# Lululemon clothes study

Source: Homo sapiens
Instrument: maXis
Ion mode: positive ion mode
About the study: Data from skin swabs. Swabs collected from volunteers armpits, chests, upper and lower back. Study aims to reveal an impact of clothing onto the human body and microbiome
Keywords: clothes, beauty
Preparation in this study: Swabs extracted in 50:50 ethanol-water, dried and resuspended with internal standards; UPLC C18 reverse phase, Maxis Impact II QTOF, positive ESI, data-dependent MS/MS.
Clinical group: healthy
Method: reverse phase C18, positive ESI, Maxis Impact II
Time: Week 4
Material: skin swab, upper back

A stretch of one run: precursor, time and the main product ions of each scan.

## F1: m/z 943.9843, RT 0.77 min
86.0570[32]|671.6509[134]|799.6620[118]|840.6938[97]|934.7357[113]|943.9949[999]

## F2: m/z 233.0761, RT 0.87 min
155.0760[595]|187.0059[476]|188.0722[500]|197.1200[999]|203.1971[523]|204.9439[595]|217.1367[547]|226.9467[928]

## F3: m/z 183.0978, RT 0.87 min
97.9687[158]|106.1472[53]|118.9406[272]|125.9854[298]|131.9740[175]|141.9604[166]|159.9704[999]|165.0828[447]|166.9945[245]|167.1072[245]|
177.9765[202]|178.9811[482]|183.0992[535]

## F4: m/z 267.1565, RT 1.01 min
203.0273[139]|231.1758[183]|245.0458[133]|249.0020[114]|249.0838[183]|249.1466[101]|261.0706[139]|267.1584[999]

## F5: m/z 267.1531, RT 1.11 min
83.0211[236]|99.0480[259]|165.0958[267]|220.9094[175]|220.9390[168]|221.1167[183]|232.9290[198]|233.0688[198]|233.1539[183]|247.9972[191]|
249.0709[214]|249.1086[153]|249.1498[153]|250.9318[221]|259.0855[236]|267.1561[999]

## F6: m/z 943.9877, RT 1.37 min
123.9884[52]|313.1614[165]|346.7676[52]|471.9578[182]|500.7654[226]|500.8010[209]|643.4222[174]|727.7132[139]|818.1361[52]|833.1856[165]|
854.6251[139]|866.8594[130]|867.2171[252]|943.9905[999]

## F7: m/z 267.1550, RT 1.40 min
93.0721[999]|95.0887[756]|111.1160[609]|141.1252[756]|177.1608[829]|185.0828[560]|185.1288[658]|189.1225[414]|207.0562[512]|207.0992[487]|
216.0143[780]|228.0070[609]|236.8875[682]|243.9274[950]|263.9967[658]

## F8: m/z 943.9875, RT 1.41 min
242.1393[123]|301.0727[84]|614.6054[78]|616.5274[149]|729.9391[169]|754.7401[182]|807.9492[104]|818.7687[84]|922.0103[162]|943.9907[999]

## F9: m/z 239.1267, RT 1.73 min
133.0835[864]|163.0726[702]|195.2038[999]|196.9606[972]|236.7985[540]|239.1268[810]

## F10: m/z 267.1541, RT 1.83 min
115.0741[234]|136.0220[156]|220.9124[226]|231.1422[195]|242.0031[47]|250.9413[140]|251.2158[226]|267.1542[999]

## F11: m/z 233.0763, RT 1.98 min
106.0610[94]|170.9629[72]|187.0031[119]|197.1843[58]|205.0721[112]|207.0331[112]|209.9547[65]|213.9178[69]|216.0435[87]|217.1425[94]|
233.0778[999]

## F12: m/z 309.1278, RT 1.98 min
155.1057[88]|167.0743[126]|211.1626[155]|261.0892[67]|262.9202[122]|267.1543[88]|286.0468[67]|309.1306[999]

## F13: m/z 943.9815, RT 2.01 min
309.1947[205]|357.1606[123]|696.9341[123]|728.9049[131]|870.7378[172]|928.3807[385]|941.9551[156]|943.9873[999]

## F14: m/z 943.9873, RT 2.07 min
112.9499[248]|279.1309[131]|408.9993[98]|592.7446[118]|637.9532[39]|639.7754[163]|666.9410[91]|691.5729[131]|707.8131[242]|707.8767[98]|
721.7090[118]|741.5637[268]|782.0034[131]|785.0471[78]|826.7029[104]|831.2670[98]|865.5703[104]|943.9933[999]

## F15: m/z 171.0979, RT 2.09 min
90.9082[187]|95.7210[42]|168.5656[173]|171.0975[999]

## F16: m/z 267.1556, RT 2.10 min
208.1007[256]|211.1107[192]|248.8949[136]|248.9169[96]|249.1432[168]|251.9802[144]|267.1562[999]

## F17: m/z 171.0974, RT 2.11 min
95.0830[171]|149.9388[122]|171.0999[999]

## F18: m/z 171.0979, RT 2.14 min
106.9634[100]|133.9789[257]|150.0168[164]|171.0956[999]

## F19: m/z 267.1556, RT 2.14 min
95.0499[211]|97.0956[129]|100.0514[211]|147.0655[122]|156.8843[54]|191.0693[150]|214.9183[170]|226.0298[217]|233.1509[143]|236.9398[41]|
244.0303[102]|245.0548[177]|248.8918[102]|251.1243[170]|251.1527[156]|267.1588[999]

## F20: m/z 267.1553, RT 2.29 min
155.0115[147]|183.1048[301]|207.0561[128]|225.1352[224]|245.9751[154]|249.1515[173]|265.1497[115]|267.1555[999]

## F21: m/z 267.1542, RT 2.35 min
125.0572[177]|152.0946[192]|207.0617[161]|207.1104[223]|211.0583[146]|243.0229[177]|250.0426[154]|256.0329[215]|267.1560[999]

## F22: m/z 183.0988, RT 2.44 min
113.9618[188]|115.9538[230]|125.0596[273]|131.9754[213]|159.9650[324]|160.9689[213]|161.9532[205]|162.0064[256]|166.9895[171]|177.9762[256]|
183.0981[999]

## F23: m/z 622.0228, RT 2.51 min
201.1275[172]|223.9388[214]|247.9226[200]|292.9220[234]|310.7697[186]|324.3610[179]|455.9883[193]|464.3957[227]|475.9857[220]|479.9957[234]|
483.8779[186]|510.2533[207]|512.1354[200]|512.6989[214]|522.7127[207]|535.2302[179]|544.7261[248]|622.0294[999]

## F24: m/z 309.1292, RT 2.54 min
167.0694[115]|191.1024[82]|194.9010[121]|201.8597[176]|223.0457[137]|269.1309[143]|273.1545[132]|289.1408[176]|290.8433[55]|290.9350[148]|
292.2169[99]|293.0942[198]|307.1503[110]|309.1300[999]

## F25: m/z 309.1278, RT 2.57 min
149.0208[101]|192.8267[53]|234.0760[110]|241.1424[79]|251.9295[101]|291.2404[75]|293.2354[106]|306.9790[128]|307.1605[88]|309.1313[999]

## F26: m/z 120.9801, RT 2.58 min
84.9596[999]|85.0236[154]|88.0244[338]|102.9761[389]|120.9811[132]

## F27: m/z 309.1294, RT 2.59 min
104.1075[97]|105.0381[63]|152.9704[63]|182.2168[94]|211.1339[34]|228.1274[102]|230.0444[97]|237.0562[54]|249.1086[51]|273.1840[71]|
277.9809[83]|286.1044[88]|291.1930[48]|306.0970[63]|307.1432[48]|307.1746[74]|309.1320[999]

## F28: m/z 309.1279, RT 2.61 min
135.0855[58]|165.1292[73]|168.1240[29]|171.0155[64]|209.1595[55]|223.0608[41]|230.8913[53]|236.9370[79]|249.1026[96]|260.0965[35]|
272.9113[70]|288.9617[93]|289.1784[91]|306.2160[76]|307.1402[38]|307.2379[44]|309.1313[999]

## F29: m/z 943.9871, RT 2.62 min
196.8549[54]|261.1157[205]|573.4672[241]|594.9584[89]|604.9531[107]|655.8182[134]|741.2286[259]|745.0070[250]|798.5756[152]|842.2537[205]|
842.3404[125]|855.6340[107]|919.4556[107]|933.3724[116]|943.9987[999]

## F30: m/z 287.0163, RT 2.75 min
92.0480[539]|105.0362[230]|108.0423[265]|109.0933[318]|111.1182[212]|113.0599[345]|156.0130[681]|157.0116[212]|158.0079[274]|159.0168[239]|
218.9396[300]|225.0130[283]|229.0428[310]|253.0151[203]|278.9414[221]|285.0139[274]|285.1265[239]|287.0172[999]

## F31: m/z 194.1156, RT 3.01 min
90.9043[410]|158.0187[640]|158.9790[743]|174.9228[819]|174.9760[666]|176.9796[615]|177.0230[615]|177.0468[871]|177.0892[640]|185.0828[819]|
194.1150[999]

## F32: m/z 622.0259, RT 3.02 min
244.9269[609]|264.8679[560]|292.9116[633]|322.8741[755]|351.9116[658]|357.3343[633]|391.8800[877]|436.7735[560]|453.2663[755]|471.7673[512]|
489.0209[755]|516.8781[853]|543.2533[512]|569.9045[512]|607.0698[512]|612.0405[609]|618.8187[999]|619.4233[560]

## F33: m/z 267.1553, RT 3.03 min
97.0975[210]|115.0676[201]|125.0929[260]|147.0992[227]|193.0978[227]|197.0614[210]|200.9495[252]|204.9040[227]|206.0859[336]|208.0690[227]|
209.0555[235]|229.0517[151]|232.8984[193]|248.8979[168]|251.1273[160]|267.1557[999]

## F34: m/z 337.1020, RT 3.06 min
197.1092[155]|208.9722[121]|253.1483[73]|267.1158[73]|271.0850[99]|292.1660[86]|318.9645[69]|327.0063[56]|329.1887[56]|330.0167[134]|
335.1848[103]|337.1066[999]

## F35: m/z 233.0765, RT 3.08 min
173.0526[77]|201.1246[99]|215.0584[105]|216.1169[127]|217.1046[105]|233.0778[999]

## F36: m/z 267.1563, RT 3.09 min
97.0661[234]|125.0507[234]|157.0989[135]|169.0546[184]|183.1023[149]|209.1160[113]|214.9095[163]|230.9333[163]|245.0985[106]|250.9160[163]|
267.1532[999]

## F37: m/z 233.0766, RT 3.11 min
205.0381[135]|214.9153[92]|215.1138[140]|217.0400[113]|230.1289[81]|233.0770[999]

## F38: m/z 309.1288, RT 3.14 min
109.0642[84]|117.0673[169]|213.0569[98]|221.0279[89]|223.0874[124]|227.0550[142]|230.1080[151]|242.1643[142]|246.9008[80]|251.0139[111]|
292.9377[124]|297.2083[98]|307.1503[93]|307.1922[102]|309.1298[999]

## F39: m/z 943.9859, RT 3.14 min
175.0969[252]|266.7870[162]|321.9339[270]|360.9388[261]|390.8758[324]|618.8589[180]|622.1926[162]|715.2397[189]|726.4733[270]|731.4576[207]|
760.7706[270]|790.4915[198]|807.3837[288]|839.8503[216]|866.0746[198]|880.8237[189]|940.9800[198]|943.9940[999]

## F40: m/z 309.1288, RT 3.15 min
139.1169[75]|169.0159[104]|179.0533[55]|181.0494[81]|233.1358[110]|238.0663[91]|268.0278[58]|287.0452[75]|290.0084[71]|291.0845[68]|
307.1173[84]|309.1299[999]

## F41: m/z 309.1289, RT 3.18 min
114.0615[91]|117.0952[86]|143.0027[60]|213.1351[63]|224.8962[77]|233.0594[97]|239.0009[74]|257.1911[43]|261.9395[37]|263.0042[66]|
291.1418[103]|307.0627[83]|309.1311[999]

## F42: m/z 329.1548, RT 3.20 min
113.0557[121]|183.0997[113]|219.0663[65]|235.0492[133]|241.0097[81]|277.9013[77]|283.9158[101]|288.9410[109]|289.9439[150]|292.8982[109]|
301.0521[81]|301.2664[73]|302.9278[73]|306.8990[97]|311.1947[129]|317.0395[97]|327.2547[81]|329.1566[999]

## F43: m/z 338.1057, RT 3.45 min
91.0544[457]|166.9662[102]|183.0968[305]|274.9938[355]|320.0995[322]|320.8481[491]|327.8850[508]|328.9280[220]|329.2026[203]|338.1057[999]

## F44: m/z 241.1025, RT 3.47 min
114.0933[792]|135.0040[999]|135.0804[620]|145.0172[861]|183.0966[964]|209.0293[826]|216.9664[826]|222.1568[689]|223.0096[723]

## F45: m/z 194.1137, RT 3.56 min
133.0331[206]|135.0456[222]|158.9698[571]|175.9745[182]|176.9436[222]|176.9801[999]|177.1371[143]

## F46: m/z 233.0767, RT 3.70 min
105.0444[705]|173.9342[588]|181.0576[705]|185.9430[705]|189.0434[999]|199.0685[705]|205.0812[735]

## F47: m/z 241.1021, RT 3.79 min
135.1176[151]|183.0969[327]|225.1473[193]|232.9501[218]|241.1029[999]

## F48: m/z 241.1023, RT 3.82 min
113.0959[168]|113.1340[277]|150.9573[233]|155.9204[233]|176.9594[168]|183.0996[226]|200.9636[168]|202.0124[197]|211.1628[204]|219.0868[248]|
223.0932[233]|224.0818[190]|235.0582[109]|241.1048[999]

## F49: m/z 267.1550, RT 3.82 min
196.0368[55]|216.9579[296]|251.0737[240]|267.1556[999]

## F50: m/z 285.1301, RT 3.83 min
113.0593[999]|176.8985[216]|178.8880[341]|197.9879[225]|201.0540[241]|202.1766[233]|224.8934[266]|242.9208[250]|248.9388[142]|252.1825[216]|
267.1545[175]|269.0948[183]

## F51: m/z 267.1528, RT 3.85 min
162.9913[262]|230.9240[131]|248.9449[180]|249.2403[369]|264.7705[98]|267.1550[999]

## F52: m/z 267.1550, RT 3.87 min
100.0850[266]|109.0555[120]|207.0271[146]|209.1155[140]|212.9167[233]|249.1490[173]|251.2404[140]|260.0826[193]|261.7457[120]|267.1544[999]

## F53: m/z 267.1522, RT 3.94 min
115.9646[999]|159.1148[964]|208.9579[413]|213.1296[724]|214.8630[826]|237.0810[620]|247.0324[964]|249.1591[275]

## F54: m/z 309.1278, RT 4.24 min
194.1370[96]|205.9516[90]|222.1483[62]|237.0776[79]|248.9576[56]|270.9830[68]|281.9092[65]|289.9301[42]|290.9721[62]|293.1536[76]|
300.8826[82]|301.8990[79]|307.1534[56]|307.1600[53]|309.1313[999]

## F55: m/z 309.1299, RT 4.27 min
104.9931[78]|112.0582[96]|172.9920[114]|175.1307[121]|202.8933[25]|264.8805[89]|286.0702[75]|290.8969[78]|291.1483[61]|299.9054[89]|
307.1531[86]|309.1302[999]

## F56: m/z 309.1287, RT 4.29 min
147.0750[69]|191.1132[96]|202.1170[93]|203.1375[42]|240.9476[60]|245.8627[90]|246.0033[87]|250.9379[63]|266.9136[48]|276.8728[69]|
287.0515[57]|287.9227[69]|307.1500[72]|309.1313[999]

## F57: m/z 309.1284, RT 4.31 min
116.0783[129]|124.0418[80]|128.9897[94]|135.1201[112]|137.0623[71]|137.1346[192]|176.1156[85]|194.9038[80]|213.1674[89]|227.0941[116]|
235.0615[98]|251.1213[134]|259.0152[147]|261.1380[98]|293.2120[54]|309.1292[999]

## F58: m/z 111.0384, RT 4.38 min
75.0064[461]|87.0044[577]|88.0224[519]|96.0133[999]|97.0288[749]

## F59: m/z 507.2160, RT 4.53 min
248.9260[111]|265.1031[999]|266.1090[214]|267.1087[120]|278.9377[137]|296.9539[103]|299.0716[107]|340.0067[103]|350.8698[141]|391.9271[154]|
443.3571[167]|463.1386[107]|466.5477[129]|488.3250[124]|491.1985[137]|498.4992[163]|505.2313[111]|505.2850[103]

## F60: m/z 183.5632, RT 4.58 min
97.9295[89]|124.9922[312]|141.9600[89]|143.0006[301]|145.0206[190]|159.9647[151]|160.9665[106]|161.0136[279]|163.0305[173]|163.8674[45]|
172.0577[999]|172.0953[223]|173.0606[190]|179.0251[201]|180.0273[112]|181.0399[229]|181.0624[502]|182.0557[117]

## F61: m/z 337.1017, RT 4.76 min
236.8728[68]|256.1325[85]|275.0672[96]|286.1723[85]|309.1399[64]|311.8911[128]|324.9715[92]|337.1046[999]

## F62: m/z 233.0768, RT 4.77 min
90.9748[147]|202.9508[263]|233.0791[999]

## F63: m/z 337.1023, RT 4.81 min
207.1452[163]|211.9943[103]|242.8558[115]|270.9275[60]|277.1184[100]|297.8541[131]|303.0249[96]|303.9234[103]|320.2924[103]|335.2138[80]|
337.1053[999]

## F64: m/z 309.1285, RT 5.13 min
135.0805[47]|171.1166[56]|181.0679[62]|183.8925[68]|193.0423[49]|210.8819[47]|214.8625[53]|219.0925[43]|231.0874[49]|252.1317[51]|
256.9898[60]|273.1771[43]|290.8937[39]|293.2114[58]|299.9090[51]|301.0897[60]|301.9092[93]|309.1306[999]

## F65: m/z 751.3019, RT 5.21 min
207.0049[117]|337.1054[98]|338.1227[84]|433.2229[127]|437.1155[103]|437.1948[999]|437.2446[84]|438.1379[127]|438.1973[192]|453.1694[89]|
468.4993[117]|525.7316[122]|530.7068[117]|548.6285[127]|548.9597[131]|583.2899[150]|692.6581[89]|734.3801[84]

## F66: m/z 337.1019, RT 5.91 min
156.9843[126]|194.0957[145]|274.8491[138]|293.0654[43]|293.1745[67]|293.8740[114]|295.1350[75]|298.8794[87]|315.6584[75]|319.9078[47]|
320.8809[90]|327.8893[138]|335.1958[71]|337.1053[999]

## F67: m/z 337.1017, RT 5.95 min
205.1038[58]|227.1780[127]|268.8892[62]|288.9208[80]|290.9622[58]|310.8997[80]|314.8873[109]|333.8771[83]|334.8968[72]|337.1027[999]

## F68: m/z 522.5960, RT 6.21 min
165.0037[113]|185.0423[146]|270.3153[173]|272.3026[120]|291.8596[160]|328.3833[173]|337.1271[120]|352.8165[127]|362.9581[93]|372.1478[40]|
378.3161[100]|433.9359[80]|463.2807[193]|468.9129[206]|493.5191[146]|498.4554[113]|522.5948[999]

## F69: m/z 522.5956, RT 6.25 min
230.9970[208]|240.9263[194]|270.3084[174]|273.1381[275]|298.3539[221]|342.7892[208]|387.8540[154]|396.7564[174]|422.7666[268]|490.8155[141]|
498.4734[188]|507.4459[148]|507.5046[161]|508.9903[154]|511.8068[161]|520.5734[161]|520.8343[181]|522.5970[999]

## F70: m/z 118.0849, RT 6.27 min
118.0853[999]

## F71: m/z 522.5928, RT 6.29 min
184.0492[68]|264.9520[102]|270.3225[98]|282.2769[77]|298.3626[107]|337.1230[132]|339.9370[94]|390.8082[64]|420.3412[166]|445.0150[115]|
488.9810[73]|494.8643[141]|496.4161[102]|503.8223[98]|507.4899[81]|508.7783[94]|520.5900[162]|522.5967[999]

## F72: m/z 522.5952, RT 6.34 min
242.3008[159]|270.3085[197]|298.3385[197]|324.9569[134]|326.7472[210]|337.1310[159]|341.3160[204]|367.0026[134]|376.3744[159]|395.4802[216]|
416.5128[261]|456.9077[134]|465.8005[204]|465.8392[299]|483.4491[191]|498.5021[191]|507.5178[325]|522.6014[999]

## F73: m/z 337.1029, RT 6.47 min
272.8842[108]|286.8388[69]|302.7540[134]|310.8640[108]|319.2875[169]|321.1584[104]|327.8885[177]|337.1024[999]

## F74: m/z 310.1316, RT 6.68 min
85.1026[273]|179.1225[394]|253.2083[424]|254.8747[257]|266.8683[363]|274.0867[242]|288.8936[454]|292.3633[91]|310.1357[999]
